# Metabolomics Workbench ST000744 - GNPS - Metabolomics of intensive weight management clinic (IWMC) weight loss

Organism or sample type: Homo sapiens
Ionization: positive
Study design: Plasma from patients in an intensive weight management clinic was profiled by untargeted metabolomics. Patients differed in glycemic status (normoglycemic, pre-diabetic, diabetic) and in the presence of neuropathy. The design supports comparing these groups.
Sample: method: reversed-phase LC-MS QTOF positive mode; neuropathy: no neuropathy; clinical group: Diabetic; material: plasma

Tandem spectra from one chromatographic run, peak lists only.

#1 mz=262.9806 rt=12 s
- abundant [>40%]: 82.995	101.005	104.989	143.014	143.050	203.070	203.106
- less abundant [10-40%]: 101.969	161.067	162.001	180.974	203.031	204.934	228.122

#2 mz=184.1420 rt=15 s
- abundant [>40%]: 82.996	101.005	124.020	143.050
- less abundant [10-40%]: 84.079	125.104
- low abundance [<10%]: 59.061	101.067	101.105	111.000	142.031	142.057	143.016	161.060

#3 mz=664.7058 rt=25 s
- abundant [>40%]: 294.874	468.783	566.757
- less abundant [10-40%]: 112.895	114.893	136.939	234.917	268.832	270.826	292.877	310.848	316.918	564.761	566.854

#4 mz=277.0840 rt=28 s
- abundant [>40%]: 277.083
- less abundant [10-40%]: 112.895
- low abundance [<10%]: 94.930	96.925	115.040	136.940	157.051	203.089	203.103	216.934	221.112	224.138	235.173	242.183

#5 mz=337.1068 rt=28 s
- abundant [>40%]: 337.105
- less abundant [10-40%]: 138.937
- low abundance [<10%]: 59.063	112.895	136.938	136.978	176.875	178.873	236.917	238.914	255.093	255.136	262.763	292.876

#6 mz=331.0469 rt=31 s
- abundant [>40%]: 331.045
- less abundant [10-40%]: 207.044	225.053	269.042	287.057
- low abundance [<10%]: 163.055	181.067	249.082	251.033	278.217	296.227	313.232	314.148	314.241

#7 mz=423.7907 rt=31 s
- abundant [>40%]: 221.158	326.154	347.029	389.272
- less abundant [10-40%]: 133.097	201.161	211.143	241.996	325.121	326.219	371.262	379.926	405.929	407.289

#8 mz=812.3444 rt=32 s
- abundant [>40%]: 425.137	426.141

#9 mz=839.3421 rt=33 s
- abundant [>40%]: 425.136	453.167
- less abundant [10-40%]: 839.341

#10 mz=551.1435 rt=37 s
- abundant [>40%]: 453.168
- less abundant [10-40%]: 551.142

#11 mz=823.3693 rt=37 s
- abundant [>40%]: 437.193	823.365
- less abundant [10-40%]: 409.163
- low abundance [<10%]: 453.166

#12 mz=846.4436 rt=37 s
- abundant [>40%]: 415.211	432.238
- less abundant [10-40%]: 119.085	281.139	846.443
- low abundance [<10%]: 135.080	295.118	397.201

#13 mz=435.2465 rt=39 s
- abundant [>40%]: 418.221
- less abundant [10-40%]: 119.085	120.088	435.244
- low abundance [<10%]: 121.091	135.080	136.083	137.086	282.139	283.141	284.148	417.221

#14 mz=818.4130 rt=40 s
- abundant [>40%]: 415.212	432.239	818.418
- less abundant [10-40%]: 387.187	404.213
- low abundance [<10%]: 119.085	135.079	281.138

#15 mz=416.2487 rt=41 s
- abundant [>40%]: 119.085	120.088
- less abundant [10-40%]: 135.079
- low abundance [<10%]: 91.054	107.085	108.088	117.069	133.064	134.067	136.083	281.136	282.141	296.121	398.207

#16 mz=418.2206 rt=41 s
- abundant [>40%]: 418.219
- less abundant [10-40%]: 119.084	120.088	121.092
- low abundance [<10%]: 107.085	122.096	135.078	136.082	137.083	138.087	267.126	284.150	400.201	401.202

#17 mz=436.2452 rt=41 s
- abundant [>40%]: 419.221
- less abundant [10-40%]: 119.085	120.088	436.247
- low abundance [<10%]: 121.093	122.093	135.079	136.083	137.084	229.005	284.144	285.145	401.216	418.217

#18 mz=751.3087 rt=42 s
- abundant [>40%]: 437.194
- less abundant [10-40%]: 337.103	751.312
- low abundance [<10%]: 453.170

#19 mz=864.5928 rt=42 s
- abundant [>40%]: 415.212	416.215	432.239	450.233	453.171	454.180
- less abundant [10-40%]: 431.204	433.245	449.193	449.231	450.167	450.273	450.303	451.155

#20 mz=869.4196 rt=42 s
- abundant [>40%]: 453.167	454.171	455.169

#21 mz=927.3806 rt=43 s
- abundant [>40%]: 513.179	927.383
- less abundant [10-40%]: 453.165	513.128	867.368
- low abundance [<10%]: 454.171	455.166	512.126

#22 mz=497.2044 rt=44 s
- abundant [>40%]: 437.195
- less abundant [10-40%]: 229.054	363.130
- low abundance [<10%]: 83.061	155.017	273.093	438.203	439.187	479.176

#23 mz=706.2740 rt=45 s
- abundant [>40%]: 706.270
- less abundant [10-40%]: 275.038	415.210
- low abundance [<10%]: 119.085	129.070	135.080	158.975	281.137	290.267	291.273	292.066	292.272	437.194	453.169

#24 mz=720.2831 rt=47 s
- abundant [>40%]: 275.039	306.080	720.282
- low abundance [<10%]: 158.975	415.216	437.195

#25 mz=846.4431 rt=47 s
- abundant [>40%]: 415.211
- less abundant [10-40%]: 432.238	846.444
- low abundance [<10%]: 119.085	135.080	281.138

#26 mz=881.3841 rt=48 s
- abundant [>40%]: 467.183
- less abundant [10-40%]: 453.166	881.387

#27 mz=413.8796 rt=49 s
- abundant [>40%]: 119.085	397.202
- less abundant [10-40%]: 135.080	263.128
- low abundance [<10%]: 107.085	129.054	133.063	157.099	159.115	199.110	207.103	217.122	247.131	280.128

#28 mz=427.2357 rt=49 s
- abundant [>40%]: 427.235
- less abundant [10-40%]: 59.062
- low abundance [<10%]: 133.087	230.250	283.179	363.325	391.330	392.292	395.291	409.312	410.305

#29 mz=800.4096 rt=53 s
- abundant [>40%]: 369.181	415.212
- less abundant [10-40%]: 386.207	432.242	800.415
- low abundance [<10%]: 119.085	135.081	281.140	313.121	385.145	386.164	397.201	449.150	522.232

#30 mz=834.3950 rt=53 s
- abundant [>40%]: 419.183	420.187	834.388
- less abundant [10-40%]: 436.158	437.192	438.201
- low abundance [<10%]: 383.969	432.244	433.181	435.152	437.210	449.137	774.272	798.169

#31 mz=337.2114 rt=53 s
- abundant [>40%]: 59.062	337.211
- low abundance [<10%]: 107.085	119.079	133.064	158.974	169.097	249.183	275.034	279.090	302.228	319.233	320.059	320.080

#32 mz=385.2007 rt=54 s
- abundant [>40%]: 133.064	251.128
- less abundant [10-40%]: 339.109
- low abundance [<10%]: 105.069	171.115	258.130	259.137	268.065	269.077	281.079	282.088	283.099	284.103	296.100

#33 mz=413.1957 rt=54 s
- abundant [>40%]: 133.065	413.200
- less abundant [10-40%]: 279.123	381.132
- low abundance [<10%]: 59.062	115.075	119.087	263.124	263.146	301.143	353.025	381.157	395.204	396.300

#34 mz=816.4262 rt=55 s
- abundant [>40%]: 251.129	402.229	415.211	432.237	816.433
- less abundant [10-40%]: 385.200
- low abundance [<10%]: 119.084	133.062	263.127	281.138	420.184	454.164	474.288	756.109

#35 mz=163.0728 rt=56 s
- abundant [>40%]: 77.039	105.034
- low abundance [<10%]: 51.024	79.054	102.969	103.094	105.070	115.055	120.086

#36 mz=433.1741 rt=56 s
- abundant [>40%]: 416.215
- less abundant [10-40%]: 119.085	120.089	135.080	282.139
- low abundance [<10%]: 107.086	133.064	134.068	136.082	281.138	398.204	415.211	433.175

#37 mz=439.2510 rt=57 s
- abundant [>40%]: 119.085	261.112	439.255
- less abundant [10-40%]: 133.063	403.311	421.333
- low abundance [<10%]: 263.127	357.154	375.330	385.308	386.308	403.334	422.318	422.361

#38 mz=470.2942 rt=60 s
- abundant [>40%]: 389.338	435.350	453.350
- less abundant [10-40%]: 399.314	406.361	417.324	417.345	452.299
- low abundance [<10%]: 88.113	184.072	186.071	399.331	411.116	416.365

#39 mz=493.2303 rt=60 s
- abundant [>40%]: 493.226
- less abundant [10-40%]: 475.366
- low abundance [<10%]: 59.062	88.113	97.077	315.235	335.121	433.174	433.245	449.157	451.161	457.367	475.295	476.241

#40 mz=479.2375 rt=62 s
- abundant [>40%]: 479.243
- less abundant [10-40%]: 419.183
- low abundance [<10%]: 59.067	88.115	119.088	303.122	399.307	415.354	419.210	421.222	438.189	449.182	461.387	462.290

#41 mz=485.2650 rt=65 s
- abundant [>40%]: 468.373	485.267
- less abundant [10-40%]: 71.062	88.111	404.363	414.348	432.358	450.368
- low abundance [<10%]: 133.084	327.200	328.207	365.143	396.338	422.370

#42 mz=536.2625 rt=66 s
- abundant [>40%]: 501.394	519.239	536.262
- less abundant [10-40%]: 105.069	223.170	277.217	279.118	393.086	399.181	449.150	465.367	483.380	519.407
- low abundance [<10%]: 405.298

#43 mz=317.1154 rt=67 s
- abundant [>40%]: 317.114
- less abundant [10-40%]: 282.251	300.259
- low abundance [<10%]: 81.070	95.083	134.101	196.955	236.244	246.231	256.267	256.963	264.242	281.246	299.258

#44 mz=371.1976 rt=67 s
- abundant [>40%]: 59.062	371.202
- low abundance [<10%]: 119.083	133.068	157.099	159.025	159.108	185.130	185.141	203.137	203.144	221.158	354.372	355.237

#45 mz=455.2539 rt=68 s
- abundant [>40%]: 455.254
- less abundant [10-40%]: 59.062
- low abundance [<10%]: 119.085	391.347	401.343	419.353	437.350	437.386

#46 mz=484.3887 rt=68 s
- abundant [>40%]: 467.368	484.383
- less abundant [10-40%]: 403.358	413.342	421.366	431.351	449.362
- low abundance [<10%]: 88.113	133.085	273.241	317.248	327.205	389.339	395.333

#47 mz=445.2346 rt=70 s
- abundant [>40%]: 59.061	428.363
- less abundant [10-40%]: 265.146	392.303	396.259	410.341	427.324
- low abundance [<10%]: 155.108	185.113	341.036	391.310	409.330	428.214	428.246

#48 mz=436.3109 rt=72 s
- abundant [>40%]: 359.301	377.129	383.290	401.311	419.314	436.305
- less abundant [10-40%]: 71.087	133.087	165.090	247.167	261.053	383.310	395.105	427.792

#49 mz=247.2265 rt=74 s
- abundant [>40%]: 230.140	247.227
- less abundant [10-40%]: 104.994	119.087	142.083	158.073	188.098	212.134
- low abundance [<10%]: 69.070	71.087	107.072	170.093

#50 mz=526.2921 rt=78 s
- abundant [>40%]: 526.295
- less abundant [10-40%]: 385.275	508.286
- low abundance [<10%]: 104.109	337.272	354.287	359.181	392.286	423.248	467.278	483.245	509.271	509.368	524.641

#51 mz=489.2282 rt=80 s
- abundant [>40%]: 489.227
- less abundant [10-40%]: 59.062
- low abundance [<10%]: 105.066	119.086	375.116	415.210	416.212	418.378	431.169	436.366	453.344	472.272	472.297	487.681

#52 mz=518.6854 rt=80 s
- abundant [>40%]: 459.248
- less abundant [10-40%]: 88.113	146.981	313.273	427.224	455.194	460.267	501.389
- low abundance [<10%]: 302.155	415.210	483.276	483.304	500.389	502.333

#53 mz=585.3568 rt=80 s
- abundant [>40%]: 585.354
- low abundance [<10%]: 59.063	104.105	113.097	171.148	287.146	299.132	299.146	374.182	526.246	527.285	527.304	550.448

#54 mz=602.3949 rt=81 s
- abundant [>40%]: 544.338
- less abundant [10-40%]: 602.393
- low abundance [<10%]: 104.108	184.070	483.233	526.325	542.310

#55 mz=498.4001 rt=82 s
- abundant [>40%]: 498.397
- less abundant [10-40%]: 184.071	185.075	327.204	481.377
- low abundance [<10%]: 89.060	133.083	177.110	186.076	221.142	295.229	372.983	463.387	480.339

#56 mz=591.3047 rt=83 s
- abundant [>40%]: 574.396	591.314
- less abundant [10-40%]: 448.260
- low abundance [<10%]: 59.063	89.061	133.084	177.109	247.204	291.230	292.239	447.263	531.318	573.393	573.454

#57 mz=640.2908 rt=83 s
- abundant [>40%]: 542.324	558.288
- less abundant [10-40%]: 483.225	520.345	537.190	580.390	623.496
- low abundance [<10%]: 262.083	301.146	345.256	537.158	580.281	605.495	623.439

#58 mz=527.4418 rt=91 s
- abundant [>40%]: 527.442
- less abundant [10-40%]: 59.063
- low abundance [<10%]: 104.107	279.227	301.145	486.300	492.378	510.337	510.384	510.414	518.318

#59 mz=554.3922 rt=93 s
- abundant [>40%]: 496.340
- less abundant [10-40%]: 184.072	554.394
- low abundance [<10%]: 104.107	478.327

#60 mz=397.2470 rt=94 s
- abundant [>40%]: 397.251
- less abundant [10-40%]: 59.062	361.319
- low abundance [<10%]: 119.028	119.078	119.088	133.066	185.125	207.104	263.121	277.206	343.256	379.328	388.789

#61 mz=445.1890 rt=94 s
- abundant [>40%]: 445.192
- less abundant [10-40%]: 223.050	389.126
- low abundance [<10%]: 59.063	147.121	205.043	215.136	267.165	271.204	279.113	297.132	333.071	335.170	427.317

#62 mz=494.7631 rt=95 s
- abundant [>40%]: 435.191	436.186	441.328	476.384
- less abundant [10-40%]: 104.113	284.162	375.177	375.188	423.377	458.370	459.374	477.200	477.247	477.389

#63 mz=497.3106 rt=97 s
- abundant [>40%]: 184.073	479.334
- less abundant [10-40%]: 104.107	185.075
- low abundance [<10%]: 86.097	105.110	124.999	166.062	258.111	259.113	313.274	314.278	420.262	495.760

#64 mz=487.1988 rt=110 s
- abundant [>40%]: 487.200
- less abundant [10-40%]: 219.053
- low abundance [<10%]: 263.155	353.132	383.191	416.352	427.206	429.223	434.368	434.384	452.399	469.418	470.388	470.409

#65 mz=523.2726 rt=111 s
- abundant [>40%]: 184.072	505.346	523.266
- less abundant [10-40%]: 104.107	185.075
- low abundance [<10%]: 59.063	105.109	124.999	340.292	505.417

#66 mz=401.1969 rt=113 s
- abundant [>40%]: 401.200
- less abundant [10-40%]: 319.192	341.183
- low abundance [<10%]: 59.062	134.099	240.229	281.170	281.187	287.147	359.189	360.236	384.307

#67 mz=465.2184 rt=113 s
- abundant [>40%]: 235.149	331.150	448.349	465.218
- less abundant [10-40%]: 220.124	223.155	223.169	225.065	237.163	313.139	412.332	430.345
- low abundance [<10%]: 197.073	224.171

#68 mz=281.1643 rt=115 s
- abundant [>40%]: 149.023	150.026	151.027
- less abundant [10-40%]: 207.094
- low abundance [<10%]: 121.027	122.029	123.032	205.090	206.089

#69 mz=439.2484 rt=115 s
- abundant [>40%]: 319.195	439.248
- less abundant [10-40%]: 379.215
- low abundance [<10%]: 135.078	207.101	263.126	320.198	337.207

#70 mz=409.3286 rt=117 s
- abundant [>40%]: 409.328
- low abundance [<10%]: 149.029	151.087	165.091	179.110	201.125	250.171	265.178	279.026	321.236	332.277	391.279	392.285	392.309

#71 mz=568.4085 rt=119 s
- abundant [>40%]: 510.357
- less abundant [10-40%]: 184.073	568.408
- low abundance [<10%]: 104.107	492.345

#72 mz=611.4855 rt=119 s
- abundant [>40%]: 611.485
- less abundant [10-40%]: 510.359	558.464	576.467	594.486
- low abundance [<10%]: 59.063	104.106	279.229	356.065	392.372	511.358	511.372	549.320	594.515

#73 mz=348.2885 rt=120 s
- abundant [>40%]: 348.292
- less abundant [10-40%]: 307.199	331.005	331.252	331.280
- low abundance [<10%]: 57.071	95.088	113.056	133.066	235.155	239.228	254.995	313.269	313.285

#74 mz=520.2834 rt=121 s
- abundant [>40%]: 503.255
- less abundant [10-40%]: 313.118	447.193	520.281
- low abundance [<10%]: 171.117	184.071	257.057	283.110	369.186

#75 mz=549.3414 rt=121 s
- abundant [>40%]: 532.278
- less abundant [10-40%]: 119.085	489.217
- low abundance [<10%]: 120.088	133.064	263.128	264.131	321.028	377.091	397.199	398.203	412.184	433.154	490.242

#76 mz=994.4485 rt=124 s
- abundant [>40%]: 489.212	994.454
- less abundant [10-40%]: 377.094	433.155	506.244	865.308	977.430
- low abundance [<10%]: 531.277	921.357

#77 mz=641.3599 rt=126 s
- abundant [>40%]: 641.362
- less abundant [10-40%]: 111.092	581.354
- low abundance [<10%]: 59.064	70.065	101.066	153.137	493.220	509.289	531.277	581.415

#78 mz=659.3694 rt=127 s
- abundant [>40%]: 129.101	659.373
- low abundance [<10%]: 87.055	128.124	133.085	171.136	171.151	177.106	553.242	553.273	599.185	599.285	599.397	657.265

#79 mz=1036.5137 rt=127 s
- abundant [>40%]: 531.274	548.299	1036.512
- low abundance [<10%]: 119.086	397.200	411.183	547.276

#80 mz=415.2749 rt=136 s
- abundant [>40%]: 295.195
- less abundant [10-40%]: 355.218
- low abundance [<10%]: 119.085	313.203	355.250

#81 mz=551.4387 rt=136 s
- abundant [>40%]: 295.195	551.439
- less abundant [10-40%]: 534.293
- low abundance [<10%]: 59.064	119.085	120.089	184.073	238.182	310.136	313.203	491.322	533.449	533.474	534.416

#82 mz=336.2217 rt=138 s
- abundant [>40%]: 295.194
- low abundance [<10%]: 151.098	313.203

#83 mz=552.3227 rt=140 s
- abundant [>40%]: 552.327
- less abundant [10-40%]: 88.113	494.241	511.199	535.301
- low abundance [<10%]: 184.070	331.132	419.379	455.138	499.375	511.222	517.357	534.454	535.425

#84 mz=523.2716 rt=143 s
- abundant [>40%]: 523.274
- less abundant [10-40%]: 59.062	403.211	505.425
- low abundance [<10%]: 235.147	279.234	363.291	375.306	451.386	463.222	469.398	487.414	506.371	521.749

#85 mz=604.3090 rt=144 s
- abundant [>40%]: 604.314
- less abundant [10-40%]: 321.212	322.215	487.280	546.354
- low abundance [<10%]: 104.106	339.212	340.226	399.238	441.326	569.450	586.493	587.449

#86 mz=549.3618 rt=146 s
- abundant [>40%]: 532.280	549.360
- less abundant [10-40%]: 490.294
- low abundance [<10%]: 119.084	120.088	133.064	235.147	263.129	398.213	412.183	489.292	489.328	513.441	531.440

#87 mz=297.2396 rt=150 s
- abundant [>40%]: 149.022	150.026
- less abundant [10-40%]: 206.090	280.164	297.242
- low abundance [<10%]: 122.030	205.083	256.265	279.240

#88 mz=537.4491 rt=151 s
- abundant [>40%]: 537.444
- less abundant [10-40%]: 277.211	479.193	520.411
- low abundance [<10%]: 59.063	224.171	264.198	295.230	297.247	477.236	477.320	484.379	502.394	519.420

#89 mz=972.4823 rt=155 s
- abundant [>40%]: 637.307
- less abundant [10-40%]: 581.244	638.312	654.333	972.484
- low abundance [<10%]: 582.248	655.336

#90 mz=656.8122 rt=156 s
- abundant [>40%]: 637.305	639.312	640.313
- less abundant [10-40%]: 581.242	582.249	583.251	584.249	654.334	656.811
- low abundance [<10%]: 525.179	527.190	528.187	638.310	648.298

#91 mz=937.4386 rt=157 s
- abundant [>40%]: 659.288	937.442
- less abundant [10-40%]: 301.141
